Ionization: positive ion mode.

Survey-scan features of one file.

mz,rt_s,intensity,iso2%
285.221,433,9.0e3,-
267.210,433,3.2e3,-
835.663,433,8.1e3,-
768.573,433,5.3e3,-
300.288,433,4.9e3,-
752.399,433,4.5e3,-
893.556,433,4.0e3,-
422.727,433,3.7e3,-
603.928,433,3.1e3,-
484.250,433,1.9e4,-
550.281,433,1.6e4,-
502.260,433,1.1e4,-
477.314,433,9.7e3,-
567.272,433,8.1e3,-
450.331,433,5.7e3,-
863.509,433,5.4e3,-
506.294,433,5.3e3,-
504.778,433,4.7e3,-
666.480,433,4.5e3,-
244.654,433,4.5e3,-
259.166,433,4.0e3,-
563.277,433,4.0e3,-
865.522,433,3.8e3,-
991.576,433,3.6e3,-
561.251,433,3.5e3,-
479.245,433,3.4e3,-
736.933,433,3.2e3,-
604.201,433,3.2e3,67
926.549,433,3.1e3,-
565.265,433,3.0e3,-
969.593,434,2.2e4,17
488.538,434,2.1e4,-
448.317,434,2.1e4,-
467.937,434,1.4e4,-
534.302,434,1.2e4,-
392.291,434,1.2e4,-
931.647,434,1.1e4,17
867.541,434,9.3e3,-
261.646,434,8.4e3,-
478.327,434,7.0e3,-
265.166,434,6.8e3,-
282.140,434,6.4e3,-
953.617,434,5.8e3,33
987.566,434,5.6e3,53
513.262,434,5.3e3,-
889.525,434,4.9e3,-
741.530,434,4.4e3,-
423.285,434,4.2e3,-
975.608,434,4.1e3,-
486.807,434,4.1e3,-
283.137,434,4.0e3,-
632.430,434,3.4e3,-
603.923,434,3.4e3,-
716.598,434,3.3e3,-
913.525,434,3.2e3,-
312.324,434,2.0e4,-
727.563,434,9.8e3,-
572.261,434,7.0e3,-
271.616,434,4.9e3,-
463.261,434,4.7e3,-
274.171,434,4.2e3,-
472.340,434,3.7e3,-
294.619,434,3.4e3,-
273.663,434,5.4e3,-
794.507,434,3.0e3,-
388.393,435,7.7e3,-
379.284,435,4.6e3,-
798.539,435,4.2e3,-
733.402,435,9.4e3,-
768.580,435,5.1e3,-
589.252,435,3.3e3,-
274.673,435,7.3e3,-
401.266,435,3.8e3,-
767.405,435,3.2e3,-
445.122,436,4.0e3,-
258.130,436,3.6e3,-
485.112,436,1.3e4,27
282.281,436,3.9e3,-
374.300,436,3.1e3,-
496.339,437,7.8e3,-
560.371,437,3.4e3,-
279.233,437,1.4e4,-
317.181,437,4.7e3,-
546.354,437,3.3e3,-
412.777,437,3.1e3,-
482.417,438,1.1e4,-
538.384,438,6.3e3,-
598.384,438,3.3e3,-
751.411,438,1.2e4,-
530.292,439,4.4e3,-
514.325,439,2.5e4,-
494.351,439,7.3e3,-
492.572,439,4.5e3,-
337.104,439,3.4e3,-
487.252,439,3.0e3,-
265.650,439,6.4e3,-
487.246,439,3.5e3,-
768.571,439,3.0e3,-
413.262,439,5.3e3,-
377.265,440,8.0e3,-
